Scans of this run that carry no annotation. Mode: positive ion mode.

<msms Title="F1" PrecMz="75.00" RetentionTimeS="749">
<Mz>59.047 53.001 69.044 61.032 51.022 60.047 54.035 70.064 56.046 66.042</Mz>
<height>10000 1765 1487 1476 1284 1272 792 676 667 579</height>
</msms>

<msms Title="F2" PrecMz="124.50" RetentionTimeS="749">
<Mz>118.085 58.065 73.067 108.080 107.070 59.049 121.025 72.080 122.098 81.067</Mz>
<height>10000 5884 4438 3450 3430 2927 2703 2207 2069 1943</height>
</msms>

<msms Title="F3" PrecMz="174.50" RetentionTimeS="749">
<Mz>149.021 135.042 73.063 135.105 93.067 158.095 162.115 107.083 121.025 150.124</Mz>
<height>10000 5732 4106 3994 3992 3979 3933 3823 3772 3662</height>
</msms>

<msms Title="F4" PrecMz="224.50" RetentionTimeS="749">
<Mz>205.158 149.022 95.084 220.184 145.101 159.064 206.162 214.178 93.068 208.169</Mz>
<height>10000 7412 3127 2710 2627 2612 2117 2030 1927 1812</height>
</msms>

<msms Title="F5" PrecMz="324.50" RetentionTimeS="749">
<Mz>321.262 315.140 322.266 275.107 314.151 320.295 193.051 229.098 241.108 301.143</Mz>
<height>10000 9517 9097 8550 7588 6768 6167 5415 4968 4336</height>
</msms>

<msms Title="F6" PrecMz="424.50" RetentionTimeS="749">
<Mz>414.298 339.266 415.303 321.256 201.162 215.178 340.270 158.079 412.284 175.146</Mz>
<height>10000 8760 6846 6406 3120 2859 2859 2578 2478 1952</height>
</msms>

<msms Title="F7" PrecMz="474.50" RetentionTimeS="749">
<Mz>414.297 415.302 472.302 412.283 339.266 432.308 450.319 430.294 321.256 466.315</Mz>
<height>10000 7456 6660 5215 4736 3997 2876 2812 2800 2583</height>
</msms>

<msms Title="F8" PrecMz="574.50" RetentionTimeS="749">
<Mz>526.237 517.241 559.159 357.284 510.262 527.245 217.018 519.294 554.259 315.052</Mz>
<height>10000 5562 5244 4333 4146 2812 2803 2688 2666 2651</height>
</msms>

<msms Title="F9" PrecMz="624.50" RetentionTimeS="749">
<Mz>610.182 399.328 381.313 417.337 611.188 355.070 414.301 450.322 612.187 432.312</Mz>
<height>10000 9126 7944 6650 6455 5791 4949 4917 4404 4272</height>
</msms>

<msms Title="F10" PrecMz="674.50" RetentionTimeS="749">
<Mz>667.346 668.342 664.304 526.233 299.137 669.354 491.312 429.169 414.299 665.325</Mz>
<height>10000 3674 2585 2273 2194 2139 1832 1715 1708 1631</height>
</msms>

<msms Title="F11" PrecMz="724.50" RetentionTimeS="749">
<Mz>719.239 488.278 414.303 489.287 526.227 450.321 709.329 721.190 472.304 703.265</Mz>
<height>10000 8594 6426 3462 3337 3201 3159 3020 2693 2556</height>
</msms>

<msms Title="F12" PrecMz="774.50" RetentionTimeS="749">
<Mz>488.279 414.301 472.307 450.329 758.223 526.248 761.397 760.208 768.370 759.220</Mz>
<height>10000 5088 4092 3779 3757 3665 3562 3408 3279 3057</height>
</msms>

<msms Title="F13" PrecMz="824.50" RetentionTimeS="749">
<Mz>488.276 369.201 813.414 504.273 809.377 120.081 822.483 806.437 804.161 414.300</Mz>
<height>10000 7812 7051 6484 5703 5312 4561 4500 4397 4346</height>
</msms>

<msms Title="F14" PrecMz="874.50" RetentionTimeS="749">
<Mz>414.298 432.309 415.303 450.320 433.314 339.266 451.324 488.273 321.255</Mz>
<height>10000 6499 5034 4141 1918 984 901 334 324</height>
</msms>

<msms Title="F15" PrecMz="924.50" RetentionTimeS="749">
<Mz>488.277 489.282 900.639 415.304 921.617 472.302 901.641 414.300 490.278 922.622</Mz>
<height>10000 5679 4841 3804 3591 3152 3015 2664 2600 2314</height>
</msms>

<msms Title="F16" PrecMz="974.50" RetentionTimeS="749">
<Mz>504.271 526.238 505.275 953.591 969.580 506.273 527.239 954.586 510.261 959.574</Mz>
<height>10000 3264 3181 2201 1599 1465 1414 1356 1304 1124</height>
</msms>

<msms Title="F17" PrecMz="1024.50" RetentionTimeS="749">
<Mz>1013.510 1014.504 1015.511 1016.505 488.284 526.229 1019.237 1007.537 1012.141 997.508</Mz>
<height>10000 6450 4592 3579 3342 2517 2112 2021 1975 1930</height>
</msms>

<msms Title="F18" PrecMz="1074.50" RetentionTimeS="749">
<Mz>1055.525 1071.465 1056.508 488.277 1057.528 1072.470 504.271 1051.038 1051.895 1053.315</Mz>
<height>10000 8541 6699 6327 6327 4985 4841 4618 4611 4559</height>
</msms>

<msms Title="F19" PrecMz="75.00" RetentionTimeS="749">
<Mz>59.050 57.057 69.044 61.035 55.055 53.003 51.023 53.039 67.056 65.040</Mz>
<height>10000 2279 1382 1375 1078 889 786 726 720 534</height>
</msms>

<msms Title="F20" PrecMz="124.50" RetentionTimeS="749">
<Mz>118.086 73.064 59.050 65.039 58.066 77.039 121.030 115.057 122.096 72.081</Mz>
<height>10000 4194 4021 3777 2805 2108 2092 1918 1844 1761</height>
</msms>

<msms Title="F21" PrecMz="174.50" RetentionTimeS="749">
<Mz>149.022 135.044 150.027 91.052 162.111 105.066 73.063 172.087 115.055 159.067</Mz>
<height>10000 7456 5410 4902 4644 4534 4351 4331 4272 4148</height>
</msms>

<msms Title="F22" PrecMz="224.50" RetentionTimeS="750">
<Mz>149.023 205.159 159.066 220.182 177.057 217.108 95.084 155.071 161.133 214.091</Mz>
<height>10000 8071 3540 2949 2893 2321 2158 2157 2000 1936</height>
</msms>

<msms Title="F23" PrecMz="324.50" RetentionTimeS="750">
<Mz>321.255 320.291 322.265 269.128 175.154 277.211 137.058 314.154 315.138 193.049</Mz>
<height>10000 7559 6245 6001 5952 5918 5908 5688 5527 5098</height>
</msms>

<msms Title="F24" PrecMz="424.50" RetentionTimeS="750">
<Mz>414.297 339.267 415.303 321.256 201.163 340.270 215.178 158.080 412.283 175.146</Mz>
<height>10000 8760 6353 5522 2939 2378 2272 2158 2078 1836</height>
</msms>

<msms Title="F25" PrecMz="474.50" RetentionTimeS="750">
<Mz>414.297 415.302 339.266 472.301 412.283 432.308 450.320 321.256 433.314 430.294</Mz>
<height>10000 8018 5366 5112 4893 4231 3074 3025 2678 2644</height>
</msms>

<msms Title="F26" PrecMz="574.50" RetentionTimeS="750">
<Mz>526.234 557.233 343.265 357.275 217.017 510.260 527.242 517.252 559.161 555.290</Mz>
<height>10000 4353 3582 3391 3267 3237 3054 2961 2725 2705</height>
</msms>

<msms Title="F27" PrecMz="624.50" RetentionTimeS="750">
<Mz>381.314 399.327 610.183 417.340 611.187 355.067 414.298 450.323 432.312 612.189</Mz>
<height>10000 8872 8257 6226 6128 5908 5405 4282 4207 4021</height>
</msms>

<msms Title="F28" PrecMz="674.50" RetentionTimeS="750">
<Mz>667.346 668.351 664.307 665.310 651.361 299.138 669.349 429.165 491.310 526.233</Mz>
<height>10000 4756 3015 2462 2212 1854 1732 1725 1494 1355</height>
</msms>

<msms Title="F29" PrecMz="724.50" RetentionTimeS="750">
<Mz>488.284 719.232 414.301 721.210 707.330 432.310 720.237 715.363 450.322 472.304</Mz>
<height>10000 9810 5063 4963 3711 3315 3213 2874 2861 2822</height>
</msms>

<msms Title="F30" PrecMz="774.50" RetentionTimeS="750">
<Mz>488.278 414.300 450.324 489.279 526.233 472.303 759.221 432.306 758.220 760.221</Mz>
<height>10000 7026 4451 3804 3606 3521 3408 3020 2952 2883</height>
</msms>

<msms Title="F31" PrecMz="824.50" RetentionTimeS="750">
<Mz>488.276 120.080 159.090 813.402 816.469 802.477 86.095 369.202 814.414 804.440</Mz>
<height>10000 9189 8672 6733 6646 6143 6074 5703 5449 5425</height>
</msms>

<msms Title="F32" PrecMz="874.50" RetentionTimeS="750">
<Mz>414.298 432.310 415.304 450.321 433.314 451.325 339.269 321.255</Mz>
<height>10000 6011 4548 3777 1687 951 869 311</height>
</msms>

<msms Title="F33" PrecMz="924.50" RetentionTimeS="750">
<Mz>488.274 489.279 415.301 900.635 921.616 490.276 472.300 901.641 899.630 922.619</Mz>
<height>10000 7202 6113 4380 3201 2729 2598 2527 1852 1830</height>
</msms>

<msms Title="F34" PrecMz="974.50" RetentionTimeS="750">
<Mz>504.271 505.274 526.236 953.586 969.576 506.273 954.587 959.573 510.258 527.237</Mz>
<height>10000 3005 2976 1968 1555 1345 1243 1225 1172 1152</height>
</msms>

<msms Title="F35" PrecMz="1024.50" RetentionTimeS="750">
<Mz>1013.516 1014.506 1015.504 1007.520 488.281 1016.520 1013.367 526.232 1014.062 1016.078</Mz>
<height>10000 7388 7119 2676 2296 2122 2029 1903 1746 1702</height>
</msms>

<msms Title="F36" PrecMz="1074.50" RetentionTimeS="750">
<Mz>1071.464 1055.492 1051.618 1052.456 1072.485 488.276 1058.397 1053.305 1056.510 504.271</Mz>
<height>10000 9980 6943 6753 6250 5947 5713 4211 3911 3853</height>
</msms>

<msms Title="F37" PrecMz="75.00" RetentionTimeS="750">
<Mz>59.049 69.046 53.002 53.038 60.051 70.065 72.081 55.055 67.053 51.023</Mz>
<height>10000 2025 1451 956 917 836 741 649 561 530</height>
</msms>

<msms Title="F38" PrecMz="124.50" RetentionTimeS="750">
<Mz>118.085 58.064 59.048 121.028 73.063 109.072 65.038 59.071 108.083 72.079</Mz>
<height>10000 4202 3821 2544 2280 2207 1987 1716 1619 1582</height>
</msms>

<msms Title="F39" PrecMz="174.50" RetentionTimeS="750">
<Mz>149.022 135.045 157.088 162.112 163.041 121.104 93.066 133.063 165.070 73.064</Mz>
<height>10000 7563 6802 5142 5049 4553 4473 4441 4321 4216</height>
</msms>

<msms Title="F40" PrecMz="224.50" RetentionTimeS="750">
<Mz>205.160 149.025 220.182 159.069 145.101 81.070 95.087 207.170 177.127 133.101</Mz>
<height>10000 7725 3223 3218 2808 2578 2456 2351 2213 2177</height>
</msms>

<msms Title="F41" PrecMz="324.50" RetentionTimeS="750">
<Mz>315.134 321.256 275.104 283.182 229.093 296.141 320.294 295.228 319.239 314.150</Mz>
<height>10000 7031 5879 5020 4983 4683 4536 4453 4282 4258</height>
</msms>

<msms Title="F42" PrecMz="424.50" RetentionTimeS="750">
<Mz>414.299 339.268 415.305 321.257 340.273 201.163 215.179 158.081 175.147 412.284</Mz>
<height>10000 8379 6572 5317 3618 2900 2610 2319 2061 1874</height>
</msms>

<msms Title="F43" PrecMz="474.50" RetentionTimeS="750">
<Mz>414.297 415.302 472.302 412.284 339.267 432.309 416.306 430.294 321.256 450.320</Mz>
<height>10000 7373 4807 4727 4397 3408 2510 2474 2473 2397</height>
</msms>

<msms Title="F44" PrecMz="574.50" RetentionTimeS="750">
<Mz>526.233 559.152 510.259 519.290 343.260 527.238 555.271 558.204 517.243 357.278</Mz>
<height>10000 5239 4252 3507 3173 3097 2763 2670 2580 2548</height>
</msms>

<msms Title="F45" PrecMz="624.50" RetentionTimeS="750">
<Mz>610.185 399.324 381.312 611.184 355.073 611.375 417.338 414.300 575.356 450.323</Mz>
<height>10000 9233 8091 6494 5811 4727 4700 4041 3931 3774</height>
</msms>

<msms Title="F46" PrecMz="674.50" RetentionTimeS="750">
<Mz>667.351 668.354 651.362 429.171 665.316 299.143 669.345 664.318 526.236 491.318</Mz>
<height>10000 4778 3833 2678 2267 2131 2008 1898 1798 1396</height>
</msms>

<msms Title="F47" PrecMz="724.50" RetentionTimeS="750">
<Mz>719.240 488.280 721.231 720.234 414.307 722.370 711.306 705.296 702.411 708.350</Mz>
<height>10000 5430 4973 3938 2922 2389 2375 2330 2238 2125</height>
</msms>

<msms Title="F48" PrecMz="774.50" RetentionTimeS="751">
<Mz>488.279 414.304 769.386 432.309 159.091 120.082 472.307 450.322 771.419 766.374</Mz>
<height>10000 8311 5225 4536 3892 3789 3679 3455 3242 3235</height>
</msms>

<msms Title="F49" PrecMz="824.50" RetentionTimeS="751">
<Mz>488.281 159.092 120.082 813.426 808.361 807.452 86.098 817.414 814.431 806.470</Mz>
<height>10000 9341 7817 6646 6606 6523 6123 6094 5884 5483</height>
</msms>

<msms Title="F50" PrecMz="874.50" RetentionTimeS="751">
<Mz>414.303 432.314 415.309 450.325 433.318 451.329 339.272 321.259</Mz>
<height>10000 5850 4360 4128 1479 1001 796 306</height>
</msms>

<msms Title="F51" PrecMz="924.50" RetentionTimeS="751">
<Mz>488.281 489.287 900.644 415.308 921.625 472.307 414.303 901.645 922.627 490.282</Mz>
<height>10000 5386 4724 3896 3547 2937 2607 2573 2256 1968</height>
</msms>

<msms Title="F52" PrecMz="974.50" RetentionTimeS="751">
<Mz>504.276 505.281 526.239 953.598 954.597 969.591 506.278 510.264 527.243 955.591</Mz>
<height>10000 3381 2983 2089 1451 1304 1287 1198 1099 1033</height>
</msms>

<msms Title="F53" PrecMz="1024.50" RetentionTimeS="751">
<Mz>1013.508 1014.517 1015.522 1016.503 488.281 1012.126 1012.741 1014.070 1015.089 1019.908</Mz>
<height>10000 6162 5239 2771 2581 2281 2058 1996 1885 1844</height>
</msms>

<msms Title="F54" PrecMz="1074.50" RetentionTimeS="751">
<Mz>488.279 1071.470 1055.503 1051.661 1055.417 1057.503 1052.341 1051.486 1053.822 1072.471</Mz>
<height>10000 9800 6807 6348 5850 5342 5249 5190 4917 4688</height>
</msms>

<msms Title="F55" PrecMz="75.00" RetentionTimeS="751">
<Mz>59.048 61.037 72.041 53.000 57.056 69.046 53.037 60.077 67.053 60.058</Mz>
<height>10000 1095 1007 961 788 580 556 493 459 435</height>
</msms>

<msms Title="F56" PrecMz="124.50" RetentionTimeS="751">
<Mz>118.087 58.065 77.041 73.064 59.050 107.072 93.064 72.082 65.038 121.030</Mz>
<height>10000 7314 4255 4141 3579 3181 3174 2988 2754 2542</height>
</msms>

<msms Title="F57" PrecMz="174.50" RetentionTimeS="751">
<Mz>149.025 135.108 163.040 161.080 107.048 123.115 91.054 150.029 59.052 81.069</Mz>
<height>10000 7783 5708 5195 4871 4670 4612 4399 4385 4360</height>
</msms>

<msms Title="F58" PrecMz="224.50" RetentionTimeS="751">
<Mz>205.158 149.024 220.180 159.064 161.132 69.070 81.069 219.173 129.069 217.112</Mz>
<height>10000 6406 3391 2764 2712 2561 2520 2471 2126 2111</height>
</msms>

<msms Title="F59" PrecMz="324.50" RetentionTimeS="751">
<Mz>229.096 321.262 315.138 241.096 306.263 225.150 317.122 314.249 275.107 285.207</Mz>
<height>10000 9243 9146 7402 6177 5996 5762 5581 5562 5474</height>
</msms>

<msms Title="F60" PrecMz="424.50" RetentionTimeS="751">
<Mz>414.302 339.271 415.307 321.260 201.165 340.275 412.287 215.181 158.083 416.312</Mz>
<height>10000 7510 6426 5098 2729 2450 2333 2217 1897 1858</height>
</msms>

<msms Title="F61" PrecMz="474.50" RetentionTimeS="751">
<Mz>414.303 415.308 472.306 339.271 412.288 432.313 450.325 321.260 416.311 433.319</Mz>
<height>10000 6758 4241 3816 3428 2952 2257 2081 2065 1923</height>
</msms>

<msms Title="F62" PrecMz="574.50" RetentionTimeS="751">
<Mz>526.234 510.267 553.260 555.268 559.156 217.019 511.267 557.238 519.296 565.292</Mz>
<height>10000 4756 3718 3453 3353 3173 3104 3076 3019 2914</height>
</msms>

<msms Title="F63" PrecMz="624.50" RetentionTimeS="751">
<Mz>610.181 381.318 399.326 417.333 355.071 611.189 612.186 432.312 526.234 605.284</Mz>
<height>10000 8613 7178 6172 5239 4475 3743 3713 3582 3472</height>
</msms>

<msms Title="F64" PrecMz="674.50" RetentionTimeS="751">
<Mz>667.349 668.350 651.361 664.313 669.344 299.140 665.319 526.238 429.169 663.295</Mz>
<height>10000 4277 3704 2959 2218 2034 1991 1897 1395 1301</height>
</msms>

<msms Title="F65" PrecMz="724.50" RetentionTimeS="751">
<Mz>719.236 720.245 488.281 708.357 703.246 705.315 526.247 721.219 414.301 722.367</Mz>
<height>10000 3789 3555 2549 2505 2410 2219 2102 2073 2003</height>
</msms>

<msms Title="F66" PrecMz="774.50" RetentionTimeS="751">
<Mz>488.279 414.301 159.092 450.319 120.081 756.426 432.318 472.304 765.364 489.279</Mz>
<height>10000 4783 4443 4236 4197 3936 3433 3103 3071 2998</height>
</msms>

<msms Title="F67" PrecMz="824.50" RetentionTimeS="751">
<Mz>811.390 488.277 159.092 120.079 812.461 86.095 526.236 129.102 808.941 504.270</Mz>
<height>10000 8511 7690 7529 6162 6147 5815 5376 5034 4731</height>
</msms>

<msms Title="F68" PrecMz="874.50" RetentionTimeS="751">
<Mz>414.300 432.313 415.306 450.323 433.315 451.326 339.270 488.276</Mz>
<height>10000 5371 4338 3398 1077 844 739 316</height>
</msms>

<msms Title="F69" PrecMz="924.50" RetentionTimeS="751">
<Mz>488.280 489.285 490.283 415.308 900.644 921.623 472.306 901.648 922.626 414.304</Mz>
<height>10000 5215 3955 3650 3650 3110 2576 2150 1873 1675</height>
</msms>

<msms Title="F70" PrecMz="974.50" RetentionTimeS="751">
<Mz>504.272 505.277 526.237 953.589 954.582 959.562 969.572 510.260 527.241 506.274</Mz>
<height>10000 3677 3655 2451 1943 1527 1409 1392 1287 1271</height>
</msms>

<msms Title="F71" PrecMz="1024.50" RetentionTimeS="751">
<Mz>1013.499 1014.501 1015.506 488.278 1007.532 1014.734 1012.083 998.529 1014.956 1015.723</Mz>
<height>10000 5117 5010 4116 3184 2700 2605 2372 2334 2272</height>
</msms>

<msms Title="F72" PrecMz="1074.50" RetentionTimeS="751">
<Mz>1055.491 1071.470 1053.129 1057.482 1056.637 488.281 1051.488 1058.532 1052.480 1054.614</Mz>
<height>10000 7700 6587 6060 5674 5649 5293 5249 4995 4314</height>
</msms>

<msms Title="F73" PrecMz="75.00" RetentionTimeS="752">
<Mz>59.050 53.038 72.082 61.032 65.040 55.055 60.082 70.065 51.023 53.002</Mz>
<height>10000 1735 1464 1349 1321 1218 1143 1094 994 958</height>
</msms>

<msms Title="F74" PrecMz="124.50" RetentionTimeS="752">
<Mz>118.086 59.050 58.066 65.039 77.040 93.057 73.064 91.054 70.066 55.055</Mz>
<height>10000 4680 4297 3704 2949 2759 2751 2205 2109 2048</height>
</msms>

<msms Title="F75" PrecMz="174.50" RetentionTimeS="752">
<Mz>149.024 135.104 73.066 123.083 93.068 143.096 105.069 167.070 91.052 162.119</Mz>
<height>10000 6196 5249 3540 3345 3281 3191 2979 2976 2927</height>
</msms>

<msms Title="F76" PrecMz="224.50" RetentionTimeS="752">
<Mz>205.157 149.021 220.178 206.161 95.083 133.100 173.078 219.172 207.171 159.063</Mz>
<height>10000 9272 4116 2991 2925 2469 2401 2230 2167 2122</height>
</msms>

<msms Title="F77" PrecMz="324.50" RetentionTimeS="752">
<Mz>321.272 314.151 315.134 271.113 317.116 316.250 185.120 137.063 259.150 277.220</Mz>
<height>10000 7144 6826 6167 5640 5620 5615 5513 5386 4941</height>
</msms>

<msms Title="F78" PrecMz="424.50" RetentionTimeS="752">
<Mz>414.301 339.270 415.306 321.260 201.165 412.287 340.275 215.181 158.083 416.311</Mz>
<height>10000 7651 6792 4841 2563 2366 2101 2009 1908 1791</height>
</msms>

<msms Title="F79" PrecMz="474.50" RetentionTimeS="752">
<Mz>414.301 415.306 472.306 412.286 339.271 432.313 450.323 466.320 430.297 321.260</Mz>
<height>10000 7056 7007 4951 3726 2998 2627 2411 2323 2305</height>
</msms>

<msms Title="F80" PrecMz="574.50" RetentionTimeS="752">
<Mz>526.235 510.259 559.162 357.282 519.301 301.041 217.017 557.243 527.241 555.266</Mz>
<height>10000 4708 3759 3744 3040 2799 2718 2718 2437 2328</height>
</msms>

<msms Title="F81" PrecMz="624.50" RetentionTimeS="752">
<Mz>610.181 381.317 399.329 355.074 611.186 414.302 417.339 612.193 526.238 432.314</Mz>
<height>10000 7344 6670 6250 6104 4792 4153 3225 3196 2866</height>
</msms>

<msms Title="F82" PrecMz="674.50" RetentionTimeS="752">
<Mz>667.349 668.346 651.351 526.232 299.142 429.165 664.314 488.282 669.345 665.307</Mz>
<height>10000 4282 2382 2128 2031 2013 1628 1604 1525 1186</height>
</msms>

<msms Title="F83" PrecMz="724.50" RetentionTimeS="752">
<Mz>719.229 488.277 526.230 414.298 721.234 720.229 708.340 717.412 472.309 432.316</Mz>
<height>10000 8711 4900 4622 4341 3696 3379 2881 2817 2800</height>
</msms>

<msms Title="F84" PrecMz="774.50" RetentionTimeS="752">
<Mz>488.281 159.094 759.216 120.082 414.305 761.392 757.412 129.103 762.428 755.417</Mz>
<height>10000 6094 5967 5952 5166 4409 4136 4041 3552 3528</height>
</msms>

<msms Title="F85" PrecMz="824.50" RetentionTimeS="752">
<Mz>120.082 159.092 812.486 86.097 129.103 811.913 488.285 813.342 819.425 821.378</Mz>
<height>10000 8525 6709 6636 6582 5957 5571 5410 5332 5156</height>
</msms>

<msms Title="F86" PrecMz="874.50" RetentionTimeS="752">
<Mz>414.301 432.315 415.307 450.325 433.316 339.270 451.329 859.261 159.094 321.260</Mz>
<height>10000 5151 3879 3335 1128 778 737 360 318 310</height>
</msms>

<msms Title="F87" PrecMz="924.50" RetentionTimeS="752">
<Mz>488.280 489.285 900.640 921.622 472.307 414.303 901.647 415.306 922.626 490.282</Mz>
<height>10000 5737 4399 3218 3005 2554 2415 2316 2059 1582</height>
</msms>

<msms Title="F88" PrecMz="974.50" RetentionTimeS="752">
<Mz>504.274 526.238 505.277 953.589 959.567 954.571 506.275 960.562 510.263 969.581</Mz>
<height>10000 3650 2917 2000 1532 1471 1377 1302 1255 1143</height>
</msms>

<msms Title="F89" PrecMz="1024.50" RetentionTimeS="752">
<Mz>1013.498 1015.524 488.281 1014.497 1016.486 1009.542 1014.213 1014.057 1017.252 1019.516</Mz>
<height>10000 6870 4304 4109 2922 2688 2603 2556 2283 2128</height>
</msms>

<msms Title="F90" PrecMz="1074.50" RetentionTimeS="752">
<Mz>1071.465 1055.515 488.281 1054.127 1072.470 1051.597 1056.174 1051.476 1054.531 1057.524</Mz>
<height>10000 8643 6050 5693 5674 4968 4924 4907 4854 4683</height>
</msms>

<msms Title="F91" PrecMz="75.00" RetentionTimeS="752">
<Mz>59.049 53.001 69.045 61.036 71.052 60.081 70.065 60.043 61.026 55.055</Mz>
<height>10000 1765 1309 1182 948 935 792 789 783 748</height>
</msms>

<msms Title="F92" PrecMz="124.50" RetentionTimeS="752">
<Mz>118.085 122.093 73.065 65.038 59.049 72.080 58.065 121.024 59.071 77.037</Mz>
<height>10000 3953 3862 3806 3735 3682 3213 2888 2098 1990</height>
</msms>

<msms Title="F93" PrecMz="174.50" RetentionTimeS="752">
<Mz>149.022 91.053 107.084 135.111 171.146 65.037 73.065 55.054 151.113 84.960</Mz>
<height>10000 9204 7827 7134 6855 5898 5879 5542 5205 4985</height>
</msms>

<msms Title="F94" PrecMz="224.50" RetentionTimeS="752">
<Mz>149.022 205.158 220.182 214.181 95.085 159.068 206.161 93.068 177.056 91.054</Mz>
<height>10000 9009 4109 3293 2727 2700 2632 2433 2419 2411</height>
</msms>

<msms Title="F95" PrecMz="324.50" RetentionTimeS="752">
<Mz>315.139 321.260 320.299 249.188 293.191 229.147 314.153 314.242 289.124 271.109</Mz>
<height>10000 5708 5464 4285 4080 3916 3762 3762 3726 3584</height>
</msms>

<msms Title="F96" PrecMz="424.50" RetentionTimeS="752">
<Mz>414.300 339.270 415.305 321.260 201.164 215.180 340.272 412.285 158.081 416.308</Mz>
<height>10000 7427 6484 4707 2620 2166 2034 1964 1885 1782</height>
</msms>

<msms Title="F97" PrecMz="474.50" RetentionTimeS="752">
<Mz>414.301 415.307 472.306 412.287 339.270 432.313 430.299 321.260 450.325 466.320</Mz>
<height>10000 9399 5688 4517 4424 3308 2426 2399 2344 1981</height>
</msms>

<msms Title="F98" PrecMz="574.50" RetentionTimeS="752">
<Mz>526.236 510.264 559.163 555.259 561.263 357.284 517.245 556.267 568.211 557.232</Mz>
<height>10000 4680 4210 3972 3300 3089 3004 2808 2671 2645</height>
</msms>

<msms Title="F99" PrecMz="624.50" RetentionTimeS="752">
<Mz>610.184 355.071 399.323 611.193 381.317 612.182 417.334 526.233 607.296 605.271</Mz>
<height>10000 8359 7725 7417 6689 6484 5396 5229 4829 4722</height>
</msms>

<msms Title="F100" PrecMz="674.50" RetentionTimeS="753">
<Mz>667.346 669.345 668.350 664.303 651.358 526.235 491.316 299.138 429.170 665.324</Mz>
<height>10000 3225 3164 3132 2842 2556 1674 1643 1509 1342</height>
</msms>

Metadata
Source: Homo sapiens
Acquired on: TripleTOF 5600+
Study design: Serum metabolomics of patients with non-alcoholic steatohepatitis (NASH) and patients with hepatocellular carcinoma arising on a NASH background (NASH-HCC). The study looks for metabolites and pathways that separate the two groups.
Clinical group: NASH with hepatocellular carcinoma
Method: SWATH positive mode
Material: serum
Project: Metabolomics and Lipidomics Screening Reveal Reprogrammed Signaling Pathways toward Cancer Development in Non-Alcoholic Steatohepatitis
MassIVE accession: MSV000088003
